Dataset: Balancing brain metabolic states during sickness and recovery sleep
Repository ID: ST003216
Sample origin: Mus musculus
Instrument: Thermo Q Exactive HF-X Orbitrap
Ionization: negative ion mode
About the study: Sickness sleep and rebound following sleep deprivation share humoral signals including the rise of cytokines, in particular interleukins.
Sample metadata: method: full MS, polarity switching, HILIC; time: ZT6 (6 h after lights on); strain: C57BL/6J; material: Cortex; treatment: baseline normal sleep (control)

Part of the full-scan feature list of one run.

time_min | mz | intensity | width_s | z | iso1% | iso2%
0.74 | 96.969 | 1.8e6 | 18 | - | - | -
0.74 | 107.036 | 6.0e5 | 6 | - | - | -
0.74 | 132.057 | 4.6e5 | 5 | - | - | -
0.74 | 121.052 | 2.9e5 | 6 | - | - | -
0.75 | 174.041 | 2.8e6 | 6 | - | - | -
0.77 | 93.034 | 3.9e6 | 18 | - | - | -
0.77 | 255.233 | 3.1e6 | 18 | - | - | -
0.77 | 93.001 | 7.1e5 | 42 | - | - | -
0.83 | 121.029 | 4.2e6 | 8 | - | - | -
0.83 | 219.175 | 3.4e6 | 18 | - | - | -
0.83 | 128.035 | 3.3e6 | 18 | - | - | -
0.83 | 237.124 | 2.2e6 | 21 | - | - | -
0.83 | 171.139 | 1.6e6 | 21 | - | - | -
0.83 | 169.098 | 8.6e5 | 9 | - | - | -
0.85 | 123.021 | 4.5e5 | 5 | - | - | -
0.87 | 174.041 | 2.7e6 | 13 | - | - | -
0.87 | 76.970 | 4.2e5 | 34 | - | - | -
0.89 | 87.045 | 3.6e6 | 21 | - | - | -
0.89 | 95.980 | 5.1e5 | 16 | - | - | -
0.91 | 121.029 | 4.2e6 | 10 | - | - | -
0.91 | 138.019 | 3.8e6 | 18 | - | - | -
0.91 | 143.108 | 3.2e6 | 18 | - | - | -
0.91 | 166.993 | 2.3e6 | 30 | 1 | 3 | -
0.91 | 123.021 | 4.5e5 | 6 | - | - | -
0.94 | 85.029 | 7.9e5 | 13 | - | - | -
0.96 | 101.061 | 4.6e6 | 19 | - | - | -
0.98 | 107.036 | 5.7e5 | 7 | - | - | -
0.98 | 132.056 | 4.9e5 | 5 | - | - | -
0.98 | 91.030 | 4.4e5 | 7 | - | - | -
0.98 | 120.057 | 3.2e5 | 6 | - | - | -
1.00 | 87.045 | 3.6e6 | 11 | - | - | -
1.00 | 84.009 | 1.2e6 | 30 | - | - | -
1.02 | 101.061 | 4.2e6 | 6 | - | - | -
1.06 | 93.034 | 4.0e6 | 5 | - | - | -
1.08 | 121.029 | 4.3e6 | 26 | - | - | -
1.08 | 128.035 | 3.2e6 | 8 | - | - | -
1.08 | 89.024 | 1.3e6 | 13 | - | - | -
1.10 | 106.041 | 2.7e6 | 8 | - | - | -
1.10 | 129.092 | 2.6e6 | 34 | - | - | -
1.10 | 123.021 | 5.2e5 | 15 | - | - | -
1.10 | 83.025 | 4.6e5 | 17 | - | - | -
1.10 | 107.036 | 4.3e5 | 6 | - | - | -
1.10 | 91.030 | 3.2e5 | 5 | - | - | -
1.23 | 157.123 | 4.2e6 | 8 | - | - | -
1.23 | 865.503 | 9.1e5 | 7 | 1 | 46 | 15
1.23 | 669.297 | 9.0e5 | 9 | 1 | 32 | -
1.23 | 421.226 | 6.6e5 | 10 | 1 | 19 | -
1.23 | 334.225 | 4.4e5 | 8 | 2 | 48 | -
1.23 | 769.503 | 3.6e5 | 8 | 1 | 48 | -
1.25 | 506.989 | 4.7e6 | 10 | 1 | 13 | -
1.25 | 442.993 | 3.8e6 | 10 | 1 | 12 | -
1.25 | 473.282 | 3.2e6 | 9 | 1 | 31 | 4
1.25 | 333.256 | 2.9e6 | 9 | 1 | 17 | -
1.25 | 128.035 | 2.8e6 | 15 | - | - | -
1.25 | 339.200 | 2.6e6 | 9 | 1 | 21 | -
1.25 | 513.275 | 1.4e6 | 8 | 1 | 29 | -
1.25 | 412.983 | 1.0e6 | 10 | 1 | 11 | -
1.25 | 410.237 | 4.2e5 | 8 | - | - | -
1.25 | 549.320 | 3.3e5 | 7 | - | - | -
1.25 | 838.561 | 3.2e5 | 7 | 1 | 59 | -
1.25 | 327.218 | 3.1e5 | 16 | - | - | -
1.25 | 309.174 | 2.9e5 | 7 | - | - | -
1.27 | 297.153 | 4.3e6 | 9 | 1 | 17 | 5
1.27 | 416.761 | 2.1e6 | 8 | 2 | 49 | -
1.27 | 885.551 | 1.6e6 | 8 | 1 | 59 | 16
1.27 | 786.530 | 1.1e6 | 8 | 1 | 48 | -
1.27 | 883.535 | 9.9e5 | 8 | 1 | 41 | -
1.27 | 788.546 | 8.3e5 | 8 | 1 | 55 | -
1.27 | 857.519 | 7.5e5 | 8 | 1 | 40 | -
1.27 | 293.179 | 6.7e5 | 9 | 1 | 20 | -
1.27 | 810.530 | 6.5e5 | 7 | 1 | 54 | -
1.27 | 832.515 | 5.1e5 | 7 | 1 | 58 | -
1.27 | 882.530 | 4.2e5 | 7 | - | - | -
1.27 | 878.499 | 3.6e5 | 7 | 1 | 52 | -
1.29 | 305.248 | 2.4e6 | 10 | 1 | 22 | -
1.29 | 331.264 | 1.8e6 | 8 | 1 | 24 | -
1.29 | 309.280 | 1.1e6 | 8 | 1 | 19 | -
1.29 | 241.144 | 9.7e5 | 11 | 1 | 14 | -
1.29 | 509.288 | 9.0e5 | 8 | 1 | 27 | -
1.29 | 502.294 | 7.0e5 | 11 | 1 | 27 | -
1.29 | 307.264 | 6.4e5 | 9 | - | - | -
1.29 | 283.110 | 6.2e5 | 10 | 1 | 28 | -
1.29 | 362.237 | 4.3e5 | 10 | - | - | -
1.29 | 760.514 | 4.2e5 | 8 | 1 | 55 | -
1.29 | 392.761 | 3.1e5 | 8 | 2 | 70 | -
1.29 | 467.314 | 2.9e5 | 8 | - | - | -
1.30 | 93.034 | 4.3e6 | 33 | - | - | -
1.30 | 87.045 | 3.8e6 | 20 | - | - | -
1.30 | 279.233 | 2.8e6 | 9 | 1 | 16 | -
1.30 | 546.320 | 1.6e6 | 9 | 1 | 27 | -
1.30 | 75.809 | 1.4e6 | 10 | - | - | -
1.30 | 75.810 | 1.2e6 | 10 | - | - | -
1.30 | 89.024 | 1.1e6 | 6 | - | - | -
1.30 | 329.248 | 1.0e6 | 8 | 1 | 20 | -
1.30 | 555.273 | 7.6e5 | 9 | 1 | 37 | -
1.30 | 267.233 | 6.8e5 | 7 | - | - | -
1.30 | 301.217 | 6.4e5 | 9 | - | - | -
1.30 | 530.325 | 5.8e5 | 10 | 1 | 37 | -
1.30 | 518.289 | 5.2e5 | 10 | 1 | 44 | -
1.30 | 602.346 | 4.2e5 | 8 | 1 | 29 | -
1.30 | 544.304 | 3.6e5 | 9 | - | - | -
1.30 | 70.313 | 3.4e5 | 8 | - | - | -
1.30 | 317.212 | 3.2e5 | 10 | - | - | -
1.30 | 76.060 | 3.2e5 | 9 | - | - | -
1.30 | 586.352 | 3.2e5 | 8 | - | - | -
1.30 | 76.061 | 2.8e5 | 8 | - | - | -
1.32 | 253.217 | 2.0e6 | 10 | 1 | 20 | -
1.32 | 277.181 | 1.6e6 | 10 | 1 | 18 | -
1.32 | 241.217 | 1.1e6 | 19 | 1 | 14 | -
1.32 | 560.336 | 6.1e5 | 13 | 1 | 31 | -
1.32 | 447.134 | 6.1e5 | 16 | 1 | 25 | -
1.32 | 269.212 | 5.4e5 | 11 | - | - | -
1.32 | 319.227 | 4.2e5 | 10 | - | - | -
1.32 | 295.227 | 3.3e5 | 22 | - | - | -
1.34 | 227.202 | 3.6e6 | 10 | 1 | 15 | -
1.34 | 766.540 | 2.7e6 | 9 | 1 | 52 | 14
1.34 | 746.514 | 2.5e6 | 9 | 1 | 57 | -
1.34 | 762.509 | 2.2e6 | 8 | 1 | 49 | -
1.34 | 748.530 | 1.3e6 | 7 | 1 | 45 | -
1.34 | 750.545 | 1.1e6 | 10 | 1 | 50 | -
1.34 | 774.545 | 1.1e6 | 9 | 1 | 49 | -
1.34 | 722.513 | 1.1e6 | 10 | 1 | 40 | -
1.34 | 764.525 | 8.8e5 | 10 | 1 | 53 | -
1.34 | 726.545 | 8.6e5 | 8 | 1 | 39 | -
1.34 | 293.175 | 7.9e5 | 9 | 1 | 23 | -
1.34 | 303.188 | 4.8e5 | 11 | - | - | -
1.34 | 700.529 | 4.3e5 | 8 | 1 | 53 | -
1.34 | 213.186 | 4.3e5 | 15 | - | - | -
1.34 | 558.320 | 3.2e5 | 15 | - | - | -
1.36 | 199.170 | 3.4e6 | 9 | 1 | 13 | -
1.36 | 790.540 | 2.2e6 | 9 | 1 | 54 | -
1.36 | 772.529 | 1.1e6 | 8 | 1 | 50 | -
1.36 | 738.509 | 8.5e5 | 8 | 1 | 50 | -
1.36 | 788.524 | 7.7e5 | 8 | 1 | 49 | -
1.36 | 742.540 | 5.8e5 | 9 | 1 | 38 | -
1.36 | 269.139 | 5.6e5 | 8 | - | - | -
1.36 | 271.228 | 4.2e5 | 15 | - | - | -
1.36 | 664.347 | 3.4e5 | 8 | - | - | -
1.38 | 608.321 | 8.5e5 | 11 | 1 | 38 | -
1.38 | 256.101 | 6.1e5 | 10 | - | - | -
1.38 | 253.144 | 3.3e5 | 11 | - | - | -
1.40 | 347.210 | 3.5e6 | 7 | 2 | 49 | -
1.40 | 165.041 | 2.1e6 | 11 | - | - | -
1.40 | 239.060 | 1.6e6 | 12 | - | - | -
1.40 | 223.028 | 1.3e6 | 12 | - | - | -
1.40 | 711.423 | 1.3e6 | 11 | 1 | 43 | 20
1.40 | 297.126 | 1.2e6 | 9 | - | - | -
1.40 | 283.276 | 8.5e5 | 3 | - | - | -
1.40 | 313.078 | 6.8e5 | 11 | - | - | -
1.40 | 294.651 | 6.5e5 | 7 | - | - | -
1.40 | 77.271 | 5.0e5 | 7 | - | - | -
1.40 | 635.291 | 3.7e5 | 8 | - | - | -
1.40 | 653.302 | 3.4e5 | 8 | - | - | -
1.40 | 77.272 | 3.3e5 | 8 | - | - | -
1.40 | 299.202 | 3.2e5 | 8 | - | - | -
1.40 | 213.149 | 3.2e5 | 10 | - | - | -
1.40 | 459.008 | 3.0e5 | 8 | - | - | -
1.40 | 149.009 | 2.9e5 | 8 | - | - | -
1.42 | 283.253 | 2.3e6 | 11 | - | - | -
1.42 | 171.139 | 2.0e6 | 82 | - | - | -
1.42 | 283.247 | 5.7e5 | 14 | - | - | -
1.42 | 286.272 | 3.9e5 | 11 | - | - | -
1.44 | 143.108 | 3.5e6 | 16 | - | - | -
1.44 | 128.035 | 3.1e6 | 4 | - | - | -
1.44 | 283.304 | 2.8e6 | 20 | - | - | -
1.44 | 283.271 | 2.3e6 | 12 | 1 | 24 | -
1.44 | 870.588 | 7.9e5 | 19 | - | - | -
1.44 | 339.326 | 6.1e5 | 14 | 1 | 28 | -
1.44 | 568.268 | 6.0e5 | 12 | 1 | 43 | -
1.44 | 867.559 | 5.4e5 | 17 | - | - | -
1.44 | 221.082 | 4.5e5 | 9 | - | - | -
1.44 | 297.047 | 3.5e5 | 23 | - | - | -
1.44 | 173.118 | 2.9e5 | 14 | - | - | -
1.45 | 70.817 | 4.4e6 | 8 | - | - | -
1.45 | 371.280 | 4.4e5 | 10 | - | - | -
1.47 | 70.817 | 4.1e6 | 14 | - | - | -
1.47 | 419.293 | 3.6e6 | 16 | 1 | 26 | -
1.47 | 87.045 | 3.5e6 | 7 | - | - | -
1.47 | 449.303 | 2.6e6 | 17 | 1 | 28 | -
1.47 | 297.243 | 2.3e6 | 11 | 1 | 17 | -
1.47 | 311.295 | 2.1e6 | 17 | 1 | 23 | -
1.47 | 269.248 | 2.0e6 | 16 | 1 | 24 | -
1.47 | 85.029 | 1.5e6 | 8 | - | - | -
1.47 | 115.040 | 1.1e6 | 28 | - | - | -
1.47 | 71.068 | 9.3e5 | 18 | - | - | -
1.47 | 71.068 | 7.9e5 | 17 | - | - | -
1.47 | 818.556 | 6.1e5 | 16 | 1 | 68 | -
1.47 | 846.588 | 4.7e5 | 18 | 1 | 71 | -
1.47 | 673.481 | 4.7e5 | 18 | - | - | -
1.47 | 282.268 | 4.1e5 | 12 | - | - | -
1.47 | 177.092 | 4.1e5 | 26 | - | - | -
1.47 | 758.571 | 4.1e5 | 20 | 1 | 56 | -
1.47 | 771.506 | 3.2e5 | 8 | - | - | -
1.47 | 185.118 | 3.0e5 | 22 | - | - | -
1.47 | 297.280 | 2.9e5 | 17 | - | - | -
1.47 | 202.091 | 2.9e5 | 8 | - | - | -
1.49 | 143.108 | 4.5e6 | 13 | - | - | -
1.49 | 842.556 | 2.5e6 | 18 | 1 | 47 | 13
1.49 | 401.290 | 2.2e6 | 17 | 1 | 28 | -
1.49 | 866.556 | 1.1e6 | 19 | - | - | -
